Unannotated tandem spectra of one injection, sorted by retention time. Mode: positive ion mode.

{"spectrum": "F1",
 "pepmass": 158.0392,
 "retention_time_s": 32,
 "mz_values": [125.011, 117.003, 116.006, 107.001, 86.004, 80.025, 80.021, 79.022, 76.999, 63.999],
 "intensity_values": [4, 7, 45, 18, 7, 71, 22, 100, 4, 5]}

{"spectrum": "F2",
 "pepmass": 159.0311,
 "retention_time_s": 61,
 "mz_values": [128.951, 118.002, 117.003, 116.006, 107.000, 81.018, 79.022, 65.994, 55.935],
 "intensity_values": [5, 4, 7, 15, 6, 97, 100, 4, 6]}

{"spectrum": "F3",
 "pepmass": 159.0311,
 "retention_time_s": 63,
 "mz_values": [146.962, 135.946, 128.951, 118.002, 117.003, 116.006, 107.001, 81.018, 79.022, 65.995, 63.999, 55.935],
 "intensity_values": [4, 4, 9, 6, 8, 18, 6, 98, 100, 3, 5, 8]}

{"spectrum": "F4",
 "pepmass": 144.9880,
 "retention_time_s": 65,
 "mz_values": [134.920, 123.992, 122.020, 121.966, 116.910, 114.987, 90.948, 79.022, 72.938, 71.930, 70.959, 63.999, 62.019, 61.012],
 "intensity_values": [55, 54, 5, 5, 10, 75, 4, 61, 5, 3, 4, 4, 100, 8]}

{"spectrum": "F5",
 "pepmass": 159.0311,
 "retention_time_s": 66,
 "mz_values": [153.956, 146.962, 135.946, 128.951, 118.002, 117.003, 116.006, 107.001, 86.004, 81.018, 79.022, 65.994, 63.999, 55.935],
 "intensity_values": [3, 5, 5, 10, 5, 8, 21, 8, 3, 89, 100, 3, 4, 11]}

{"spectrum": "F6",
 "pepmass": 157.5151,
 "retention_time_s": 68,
 "mz_values": [116.006, 107.001, 86.004, 80.026, 79.022, 63.999],
 "intensity_values": [24, 11, 3, 3, 100, 4]}

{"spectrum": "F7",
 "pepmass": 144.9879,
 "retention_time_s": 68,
 "mz_values": [134.920, 123.992, 122.020, 121.967, 116.909, 114.986, 105.981, 90.948, 79.022, 72.938, 70.959, 63.999, 62.019, 61.012],
 "intensity_values": [53, 57, 5, 7, 9, 73, 4, 5, 65, 6, 3, 5, 100, 9]}

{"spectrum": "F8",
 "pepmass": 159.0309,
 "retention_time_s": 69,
 "mz_values": [153.956, 146.961, 135.945, 128.951, 118.002, 117.003, 116.006, 107.998, 107.000, 90.948, 86.004, 81.018, 79.022, 72.938, 65.994, 63.999, 55.935],
 "intensity_values": [4, 8, 7, 15, 5, 8, 25, 4, 10, 4, 3, 96, 100, 5, 4, 4, 17]}

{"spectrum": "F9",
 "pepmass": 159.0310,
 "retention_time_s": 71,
 "mz_values": [153.956, 146.961, 135.945, 128.951, 118.002, 117.003, 116.006, 107.998, 107.000, 90.948, 81.018, 79.022, 72.938, 65.994, 63.999, 55.935],
 "intensity_values": [4, 6, 8, 15, 6, 8, 26, 4, 13, 4, 97, 100, 4, 3, 4, 16]}

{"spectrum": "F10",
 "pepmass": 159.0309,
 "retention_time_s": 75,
 "mz_values": [153.956, 146.962, 135.945, 128.951, 118.002, 117.003, 116.006, 107.998, 107.951, 107.000, 90.948, 86.004, 81.018, 79.022, 72.938, 65.994, 63.999, 55.935],
 "intensity_values": [7, 13, 12, 23, 6, 10, 32, 4, 4, 17, 6, 4, 96, 100, 7, 4, 4, 27]}

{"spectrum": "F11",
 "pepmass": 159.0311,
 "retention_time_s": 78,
 "mz_values": [153.956, 146.962, 135.946, 128.951, 125.961, 118.002, 117.003, 116.006, 107.951, 107.001, 90.948, 86.004, 81.018, 79.022, 72.938, 65.994, 63.999, 55.935],
 "intensity_values": [9, 15, 13, 29, 4, 5, 8, 37, 5, 18, 8, 5, 97, 100, 9, 4, 4, 33]}

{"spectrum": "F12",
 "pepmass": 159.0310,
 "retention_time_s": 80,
 "mz_values": [153.956, 146.962, 135.946, 128.951, 125.962, 118.002, 117.003, 116.006, 107.951, 107.000, 90.948, 86.004, 81.018, 79.022, 72.938, 65.994, 63.999, 55.935],
 "intensity_values": [9, 13, 11, 26, 3, 7, 11, 38, 4, 18, 7, 6, 100, 100, 6, 4, 5, 25]}

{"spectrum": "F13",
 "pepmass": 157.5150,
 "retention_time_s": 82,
 "mz_values": [116.006, 107.000, 86.004, 79.022, 63.999],
 "intensity_values": [33, 13, 4, 100, 4]}

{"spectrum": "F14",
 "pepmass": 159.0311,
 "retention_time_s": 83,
 "mz_values": [153.956, 146.962, 135.946, 128.951, 118.002, 117.960, 117.003, 116.006, 107.998, 107.951, 107.000, 90.948, 89.940, 86.004, 81.018, 79.022, 72.938, 55.935],
 "intensity_values": [12, 18, 16, 31, 6, 5, 10, 49, 4, 6, 19, 8, 4, 8, 90, 100, 8, 34]}

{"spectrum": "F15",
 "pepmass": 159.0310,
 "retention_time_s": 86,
 "mz_values": [153.956, 146.961, 135.946, 128.951, 125.961, 118.002, 117.003, 116.006, 107.998, 107.951, 107.000, 90.948, 88.969, 86.004, 81.018, 79.022, 72.938, 55.935],
 "intensity_values": [13, 21, 17, 40, 6, 9, 12, 58, 5, 8, 23, 10, 7, 8, 100, 96, 12, 44]}

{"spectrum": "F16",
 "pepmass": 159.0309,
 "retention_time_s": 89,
 "mz_values": [153.956, 146.961, 135.945, 128.951, 125.961, 117.960, 117.003, 116.006, 107.951, 107.000, 90.948, 89.940, 88.969, 86.004, 81.018, 79.022, 72.938, 55.935],
 "intensity_values": [16, 28, 24, 52, 8, 6, 9, 62, 9, 25, 13, 7, 8, 8, 100, 99, 16, 56]}

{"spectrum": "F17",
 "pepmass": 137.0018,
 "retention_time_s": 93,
 "mz_values": [125.011, 120.002, 116.006, 107.001, 97.995, 95.086, 95.010, 86.004, 81.071, 79.022, 76.999, 56.966],
 "intensity_values": [7, 4, 100, 47, 5, 4, 10, 42, 5, 3, 17, 3]}

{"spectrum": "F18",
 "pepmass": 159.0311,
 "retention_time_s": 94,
 "mz_values": [153.956, 146.962, 135.945, 128.951, 125.961, 118.002, 117.003, 116.006, 107.951, 107.000, 90.948, 89.940, 88.969, 86.004, 81.018, 79.022, 72.938, 55.935],
 "intensity_values": [20, 34, 31, 67, 11, 8, 13, 76, 11, 32, 15, 8, 12, 8, 98, 100, 21, 76]}

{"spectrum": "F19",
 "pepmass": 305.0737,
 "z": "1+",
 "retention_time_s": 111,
 "mz_values": [305.076, 287.126, 263.081, 245.070, 227.060, 209.049, 189.044, 171.033, 114.064, 113.060],
 "intensity_values": [14, 4, 48, 100, 62, 14, 5, 15, 5, 5]}

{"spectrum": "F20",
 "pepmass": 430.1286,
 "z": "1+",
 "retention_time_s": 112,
 "mz_values": [430.128, 412.117, 370.106, 366.111, 275.157, 261.316, 261.042, 242.024, 125.096, 72.938, 64.972, 55.935],
 "intensity_values": [96, 100, 12, 9, 7, 7, 24, 12, 8, 7, 5, 6]}

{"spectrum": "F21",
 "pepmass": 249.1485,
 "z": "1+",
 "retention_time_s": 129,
 "mz_values": [249.147, 231.138, 191.107, 189.127, 173.096, 171.117, 145.101, 143.085, 131.086, 121.065, 109.065, 109.026, 107.086, 105.070, 99.044, 97.065, 93.071, 79.055],
 "intensity_values": [100, 69, 47, 76, 36, 50, 60, 30, 67, 37, 40, 34, 43, 45, 55, 32, 49, 32]}

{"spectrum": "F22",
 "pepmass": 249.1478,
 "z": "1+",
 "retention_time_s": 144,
 "mz_values": [249.147, 231.138, 191.107, 189.127, 173.096, 171.117, 149.096, 145.101, 131.086, 121.065, 119.086, 107.050, 99.045, 93.070, 91.055, 81.034, 79.055, 71.050],
 "intensity_values": [100, 40, 27, 26, 34, 21, 22, 25, 20, 25, 19, 26, 77, 18, 17, 25, 23, 29]}

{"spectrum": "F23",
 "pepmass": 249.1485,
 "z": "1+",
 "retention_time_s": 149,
 "mz_values": [249.147, 231.138, 191.107, 189.128, 173.097, 171.117, 145.102, 131.086, 121.065, 119.086, 109.065, 107.050, 105.070, 99.045, 93.071, 91.055, 81.071, 79.055],
 "intensity_values": [100, 21, 11, 18, 14, 15, 21, 13, 14, 11, 11, 16, 18, 18, 14, 11, 12, 12]}

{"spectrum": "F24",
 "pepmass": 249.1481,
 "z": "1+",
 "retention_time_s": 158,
 "mz_values": [249.147, 231.138, 189.128, 171.117, 145.101, 135.081, 131.086, 121.065, 109.065, 107.086, 107.049, 105.070, 99.044, 95.050, 93.070, 91.055, 83.050, 79.055],
 "intensity_values": [100, 10, 10, 12, 13, 9, 12, 10, 8, 10, 9, 9, 5, 5, 9, 4, 5, 8]}

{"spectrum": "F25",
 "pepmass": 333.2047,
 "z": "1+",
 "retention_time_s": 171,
 "mz_values": [333.203, 315.195, 233.153, 175.113, 157.101, 145.101, 143.086, 133.101, 131.085, 119.085, 109.065, 107.086, 105.070, 99.044, 97.065, 93.070, 91.055, 81.070],
 "intensity_values": [100, 8, 6, 5, 8, 6, 3, 10, 7, 4, 6, 6, 10, 7, 5, 3, 6, 7]}

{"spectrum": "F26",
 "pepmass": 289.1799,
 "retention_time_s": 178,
 "mz_values": [289.179, 271.170, 235.206, 217.195, 149.096, 137.096, 135.081, 133.101, 119.086, 107.086, 105.070, 99.044, 97.102, 95.086, 83.086, 83.050, 81.071, 69.071],
 "intensity_values": [100, 33, 23, 24, 29, 23, 33, 24, 35, 31, 25, 35, 30, 27, 30, 23, 28, 43]}

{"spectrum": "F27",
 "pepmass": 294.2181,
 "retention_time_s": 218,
 "mz_values": [294.217, 276.208, 233.154, 151.112, 125.097, 121.065, 107.086, 107.050, 105.071, 97.102, 95.050, 94.042, 93.071, 91.055, 81.071, 80.063, 79.055, 67.055],
 "intensity_values": [51, 100, 28, 37, 41, 28, 38, 73, 43, 27, 29, 97, 26, 33, 48, 42, 71, 47]}

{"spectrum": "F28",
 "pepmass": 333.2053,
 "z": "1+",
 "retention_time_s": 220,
 "mz_values": [333.204, 145.101, 135.080, 133.101, 131.086, 123.080, 121.102, 109.065, 107.086, 105.071, 99.045, 97.065, 95.086, 91.055, 85.065, 81.071, 71.086, 67.055],
 "intensity_values": [100, 20, 8, 7, 7, 7, 13, 18, 15, 17, 9, 7, 19, 6, 20, 24, 6, 13]}

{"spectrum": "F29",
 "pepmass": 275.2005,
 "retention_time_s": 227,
 "mz_values": [275.200, 257.189, 159.117, 157.101, 147.117, 145.101, 133.101, 131.085, 119.085, 107.086, 105.070, 95.086, 93.070, 91.055, 81.070, 69.070, 67.055, 55.055],
 "intensity_values": [100, 13, 15, 9, 24, 16, 30, 15, 29, 14, 37, 15, 17, 27, 19, 9, 11, 9]}

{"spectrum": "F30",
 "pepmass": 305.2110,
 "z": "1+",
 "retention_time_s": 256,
 "mz_values": [305.210, 273.184, 145.101, 131.085, 121.065, 119.086, 113.060, 109.065, 107.086, 107.050, 105.070, 95.086, 93.070, 91.055, 81.070, 79.055, 69.034, 67.055],
 "intensity_values": [82, 92, 43, 47, 28, 41, 42, 58, 38, 33, 36, 29, 59, 32, 97, 42, 100, 35]}

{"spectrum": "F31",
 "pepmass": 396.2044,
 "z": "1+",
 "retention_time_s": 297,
 "mz_values": [337.168, 335.153, 211.027, 203.023, 195.067, 189.006, 185.010, 181.052, 179.036, 174.991, 171.031, 169.016, 167.037, 165.021, 157.016, 155.000, 143.000, 131.001],
 "intensity_values": [100, 7, 6, 7, 6, 53, 13, 7, 5, 26, 12, 18, 6, 6, 8, 6, 10, 12]}

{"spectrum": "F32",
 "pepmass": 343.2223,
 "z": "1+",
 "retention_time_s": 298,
 "mz_values": [343.222, 193.122, 83.086, 55.055],
 "intensity_values": [100, 5, 11, 13]}

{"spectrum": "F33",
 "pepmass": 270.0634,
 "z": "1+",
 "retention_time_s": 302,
 "mz_values": [270.064, 265.058, 247.048, 189.006, 177.005, 175.866, 174.990, 173.011, 161.011, 158.995, 145.016, 143.000, 140.984, 131.000, 116.985],
 "intensity_values": [3, 59, 100, 4, 6, 3, 15, 21, 13, 43, 3, 12, 4, 29, 58]}

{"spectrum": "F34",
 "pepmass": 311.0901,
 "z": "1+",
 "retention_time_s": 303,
 "mz_values": [279.232, 270.064, 265.058, 247.048, 229.037, 189.006, 177.006, 174.990, 173.011, 161.011, 158.995, 143.000, 134.995, 131.000, 116.985, 95.086, 81.070],
 "intensity_values": [4, 50, 57, 100, 4, 5, 8, 15, 14, 10, 30, 7, 5, 15, 31, 4, 4]}

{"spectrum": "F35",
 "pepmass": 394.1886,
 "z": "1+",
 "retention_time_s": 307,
 "mz_values": [377.929, 377.884, 371.173, 353.202, 353.162, 247.086, 229.075, 213.043, 211.064, 189.006, 185.011, 181.053, 174.990, 173.011, 145.016, 143.001, 131.000, 116.985],
 "intensity_values": [14, 20, 99, 23, 29, 13, 28, 14, 10, 100, 10, 10, 57, 9, 12, 12, 29, 11]}

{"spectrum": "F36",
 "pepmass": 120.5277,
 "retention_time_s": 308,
 "mz_values": [95.009, 86.004, 79.022, 76.999, 63.999, 61.012],
 "intensity_values": [4, 14, 100, 5, 11, 5]}

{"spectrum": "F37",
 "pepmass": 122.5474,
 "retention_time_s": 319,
 "mz_values": [88.024, 81.018, 81.001, 79.019, 70.013, 56.966],
 "intensity_values": [31, 15, 3, 100, 25, 31]}

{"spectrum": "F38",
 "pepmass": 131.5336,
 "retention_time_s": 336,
 "mz_values": [116.972, 115.964, 97.010, 88.005, 79.000],
 "intensity_values": [5, 15, 40, 100, 5]}

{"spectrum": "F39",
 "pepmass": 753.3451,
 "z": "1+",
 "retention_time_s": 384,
 "mz_values": [753.346, 377.927, 377.882, 353.063, 352.055],
 "intensity_values": [100, 12, 9, 18, 5]}

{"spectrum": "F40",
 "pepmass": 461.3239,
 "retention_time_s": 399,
 "mz_values": [390.713, 377.918, 377.875, 337.236, 207.099, 177.125, 149.057, 123.095],
 "intensity_values": [3, 11, 12, 4, 100, 4, 5, 3]}

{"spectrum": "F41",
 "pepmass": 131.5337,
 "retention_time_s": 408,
 "mz_values": [116.972, 115.965, 97.010, 88.005, 79.000],
 "intensity_values": [5, 13, 41, 100, 4]}

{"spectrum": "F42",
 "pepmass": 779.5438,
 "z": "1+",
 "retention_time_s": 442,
 "mz_values": [779.544, 761.536, 513.847, 493.029, 480.891, 377.973, 377.929, 377.888, 326.891, 318.180, 147.042, 59.981],
 "intensity_values": [100, 3, 2, 2, 2, 2, 8, 3, 2, 12, 18, 2]}

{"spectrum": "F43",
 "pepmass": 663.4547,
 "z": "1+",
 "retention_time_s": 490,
 "mz_values": [663.456, 607.392, 551.329, 495.267, 439.205, 383.142, 327.079, 251.048, 57.071],
 "intensity_values": [64, 54, 34, 100, 55, 49, 53, 4, 24]}

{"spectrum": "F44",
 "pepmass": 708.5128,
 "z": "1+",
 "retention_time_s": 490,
 "mz_values": [708.510, 663.455, 617.081, 607.389, 551.330, 495.267, 439.205, 383.142, 377.977, 377.931, 377.892, 373.351, 327.079, 269.812, 101.861, 57.071],
 "intensity_values": [6, 62, 4, 17, 38, 100, 62, 67, 4, 12, 5, 3, 29, 3, 4, 22]}

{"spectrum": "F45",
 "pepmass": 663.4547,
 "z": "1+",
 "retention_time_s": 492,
 "mz_values": [663.454, 652.388, 607.392, 551.329, 495.266, 456.390, 439.203, 439.149, 383.142, 378.066, 377.970, 377.911, 327.078, 277.255, 261.187, 147.118, 96.918, 57.071],
 "intensity_values": [85, 4, 83, 44, 100, 3, 65, 6, 60, 4, 7, 14, 63, 3, 3, 6, 4, 35]}

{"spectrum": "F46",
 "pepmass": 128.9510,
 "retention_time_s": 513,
 "mz_values": [128.951, 117.006, 113.964, 111.969, 105.999, 105.956, 97.987, 95.012, 87.945, 87.056, 86.007, 85.008, 79.022, 77.002, 72.938, 71.930, 62.019, 55.935],
 "intensity_values": [9, 5, 8, 14, 8, 4, 5, 4, 5, 5, 64, 14, 21, 13, 8, 16, 100, 10]}

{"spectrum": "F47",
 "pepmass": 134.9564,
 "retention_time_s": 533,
 "mz_values": [134.957, 123.992, 120.941, 116.910, 114.987, 107.086, 90.949, 79.022, 72.938, 71.930, 62.020, 61.012, 59.050, 56.966, 56.943, 55.936],
 "intensity_values": [19, 8, 11, 4, 12, 4, 21, 100, 45, 14, 39, 20, 3, 3, 26, 20]}

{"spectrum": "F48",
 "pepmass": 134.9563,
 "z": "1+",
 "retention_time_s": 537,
 "mz_values": [134.957, 123.992, 120.941, 116.910, 114.987, 107.086, 90.948, 89.941, 79.022, 72.938, 71.930, 70.959, 62.019, 61.012, 56.943, 55.935],
 "intensity_values": [20, 7, 16, 6, 7, 8, 24, 6, 100, 47, 11, 6, 31, 18, 24, 22]}

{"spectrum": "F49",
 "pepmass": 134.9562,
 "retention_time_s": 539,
 "mz_values": [134.956, 123.992, 120.941, 116.910, 114.987, 107.086, 90.948, 87.907, 79.055, 79.022, 72.938, 71.930, 70.959, 62.019, 61.012, 56.966, 56.943, 55.935],
 "intensity_values": [22, 10, 15, 3, 4, 3, 23, 3, 3, 100, 49, 14, 3, 37, 18, 6, 25, 19]}

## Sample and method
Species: Malleastrum horokoke
Acquired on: Q Exactive
Material: leaves
Method: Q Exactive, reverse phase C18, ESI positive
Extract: ethyl acetate (100%)
Dataset: sdiv ecometabolomics toydataset
